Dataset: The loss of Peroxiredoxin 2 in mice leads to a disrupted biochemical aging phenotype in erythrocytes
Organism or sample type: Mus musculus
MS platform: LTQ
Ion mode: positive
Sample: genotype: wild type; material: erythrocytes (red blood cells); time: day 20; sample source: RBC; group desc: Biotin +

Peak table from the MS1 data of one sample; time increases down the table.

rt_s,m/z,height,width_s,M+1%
391,805.6,9.4e3,2,-
391,318.0,6.5e3,9,-
392,606.9,6.7e3,17,-
393,130.2,6.1e4,2,-
393,131.1,2.7e4,20,-
393,400.6,6.3e3,3,-
393,143.2,2.4e4,39,-
396,117.1,1.4e4,34,-
396,321.2,6.4e3,5,-
396,388.2,7.8e3,3,-
396,527.3,6.7e3,3,-
396,306.4,7.1e3,3,-
397,336.1,1.2e4,3,-
397,410.1,8.1e3,6,-
402,311.9,6.2e3,4,-
404,408.9,6.3e3,7,-
406,411.5,1.2e4,5,-
407,312.3,6.2e3,5,-
413,126.2,2.0e4,2,-
418,126.2,1.3e4,4,-
420,336.8,4.3e4,9,16
420,354.2,3.4e4,9,-
421,105.1,5.4e4,2,-
421,104.2,3.0e4,2,-
421,131.1,3.0e4,2,-
421,115.2,2.8e4,2,-
421,120.1,1.7e4,3,-
421,106.1,1.4e4,3,-
421,128.2,1.3e4,2,-
421,355.2,9.9e3,2,-
423,394.4,3.8e4,8,-
423,329.2,6.2e3,4,-
425,277.1,6.9e3,7,-
426,140.2,9.2e3,2,-
430,411.4,1.4e4,3,-
430,329.3,9.5e3,3,-
432,411.1,8.5e3,6,-
440,336.6,1.2e4,4,-
442,336.4,7.7e3,2,-
443,394.5,3.8e4,5,-
